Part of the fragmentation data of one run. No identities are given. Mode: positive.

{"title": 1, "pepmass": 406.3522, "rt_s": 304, "data": [[109.095,123],[114.093,154],[116.106,130],[121.069,142],[133.065,135],[146.120,278],[176.133,166],[188.965,145],[190.144,121],[203.146,147],[209.870,119],[212.244,223],[213.239,206],[238.254,242],[238.300,138],[244.117,135],[256.263,422],[257.297,126],[266.825,166],[275.169,128],[290.838,164],[300.290,999],[301.295,349],[302.336,130],[319.073,150],[344.315,939],[345.319,439],[406.349,842]]}

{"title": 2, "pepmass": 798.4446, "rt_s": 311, "data": [[51.901,105],[80.949,131],[85.030,104],[145.052,102],[146.053,112],[183.063,81],[236.114,86],[236.138,86],[310.278,109],[314.149,102],[328.286,702],[329.285,214],[354.834,93],[365.137,83],[389.224,126],[416.901,79],[487.362,88],[490.333,999],[491.347,164],[492.338,116],[542.056,93],[543.348,98],[544.215,81],[547.061,90],[636.390,91],[637.403,105],[638.166,90],[798.456,178]]}

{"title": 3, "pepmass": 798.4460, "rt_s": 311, "data": [[85.026,91],[91.037,81],[97.025,73],[129.051,83],[142.944,78],[169.049,76],[193.091,115],[217.073,89],[236.107,171],[259.028,72],[263.236,74],[292.255,107],[327.169,74],[328.285,546],[329.285,193],[344.224,72],[401.218,77],[417.896,82],[429.157,76],[438.327,72],[490.338,999],[491.342,246],[492.338,135],[492.408,77],[584.153,80],[607.118,74],[617.057,85],[798.444,179]]}

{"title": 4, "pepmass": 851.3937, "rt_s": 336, "data": [[228.982,121],[255.178,128],[288.909,132],[289.142,118],[312.900,130],[324.654,102],[387.207,109],[407.040,114],[416.205,109],[420.150,114],[433.265,102],[437.195,999],[438.199,283],[478.073,112],[497.827,112],[509.259,116],[520.831,107],[523.065,137],[598.689,118],[607.201,109],[612.833,105],[626.803,102],[643.395,107],[646.807,118],[665.735,128],[706.997,100],[822.383,137],[848.409,100]]}

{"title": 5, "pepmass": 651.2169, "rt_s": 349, "data": [[133.088,147],[165.055,123],[176.068,88],[183.057,86],[191.066,90],[218.143,121],[220.068,113],[233.155,143],[298.179,88],[303.184,88],[312.162,88],[329.186,88],[335.219,94],[337.106,999],[338.106,281],[344.125,90],[380.932,131],[413.963,113],[440.303,117],[446.262,100],[502.099,104],[503.115,152],[513.318,88],[529.518,111],[592.267,98],[593.990,127],[632.035,102],[637.805,90]]}

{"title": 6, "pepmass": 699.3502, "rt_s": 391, "data": [[79.868,118],[144.032,92],[164.935,77],[181.051,76],[188.113,98],[195.124,87],[208.100,81],[224.010,76],[245.236,76],[297.092,72],[303.943,92],[331.173,72],[335.219,104],[337.105,999],[337.156,89],[338.108,74],[371.160,217],[371.219,94],[373.166,79],[373.224,89],[374.915,82],[380.350,74],[385.231,82],[395.090,86],[419.271,76],[428.796,86],[490.303,82],[567.242,94]]}

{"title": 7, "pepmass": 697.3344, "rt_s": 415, "data": [[68.084,130],[159.063,189],[297.233,132],[304.144,139],[337.107,999],[337.165,165],[361.418,102],[371.268,118],[379.246,113],[383.219,227],[384.223,234],[385.224,151],[407.093,106],[413.333,102],[424.915,142],[428.241,132],[436.840,132],[452.250,113],[492.180,106],[493.076,137],[513.837,111],[529.084,137],[540.119,130],[584.322,104],[605.328,120],[607.051,128],[607.938,118],[628.129,102]]}

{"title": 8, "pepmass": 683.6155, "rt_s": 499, "data": [[125.987,70],[128.954,66],[144.116,71],[187.122,70],[196.864,73],[219.105,85],[221.119,74],[223.758,86],[247.130,60],[251.893,66],[285.685,83],[337.094,81],[351.301,67],[353.303,999],[353.410,71],[354.307,321],[355.313,126],[357.235,75],[377.186,69],[421.215,66],[435.163,60],[476.185,60],[510.414,73],[602.446,66],[625.517,64],[649.385,74],[680.458,143],[681.509,67]]}

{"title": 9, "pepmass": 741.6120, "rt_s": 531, "data": [[116.074,123],[242.855,50],[253.207,58],[261.070,61],[265.114,72],[283.144,54],[298.980,48],[302.143,56],[305.178,58],[309.908,51],[318.020,50],[328.825,56],[336.337,60],[380.318,355],[381.316,203],[382.322,54],[399.210,56],[423.040,53],[439.398,92],[440.403,69],[452.360,53],[457.265,50],[462.726,63],[538.499,66],[547.708,58],[566.257,53],[643.482,49],[741.612,999]]}

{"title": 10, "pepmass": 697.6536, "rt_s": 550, "data": [[113.066,85],[137.064,70],[162.052,112],[190.021,104],[196.866,97],[213.076,81],[242.848,94],[255.121,81],[264.101,91],[301.142,85],[310.833,83],[325.239,73],[330.125,78],[337.100,85],[359.154,88],[360.324,999],[361.327,399],[362.336,112],[364.163,89],[365.138,70],[376.859,93],[404.198,93],[407.903,75],[428.755,88],[484.274,83],[506.232,80],[600.608,83],[695.298,75]]}

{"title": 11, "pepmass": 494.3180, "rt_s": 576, "data": [[87.979,475],[103.048,614],[148.102,467],[158.865,590],[168.033,508],[169.086,590],[172.993,590],[196.072,516],[213.198,450],[222.878,516],[225.879,557],[232.064,524],[253.039,999],[253.181,524],[273.073,671],[309.101,704],[316.989,483],[320.089,532],[323.255,450],[354.973,475],[365.173,843],[366.170,786],[378.217,483],[422.228,581],[436.183,524],[441.217,549],[455.294,500],[477.285,565]]}

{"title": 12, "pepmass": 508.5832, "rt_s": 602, "data": [[45.959,186],[80.945,148],[93.070,171],[107.971,169],[135.968,161],[177.112,130],[184.157,135],[184.890,125],[204.921,128],[206.087,140],[219.134,128],[220.992,169],[227.238,123],[234.983,171],[242.855,140],[268.113,125],[271.171,123],[310.914,164],[321.161,133],[357.145,133],[375.000,135],[389.165,135],[423.257,123],[426.827,164],[468.220,146],[472.350,123],[493.209,148],[508.581,999]]}

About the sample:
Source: Porites
MS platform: maXis
Study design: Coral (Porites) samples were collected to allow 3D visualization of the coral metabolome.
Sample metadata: material: coral tissue
Data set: 3D Coral Metabolomics
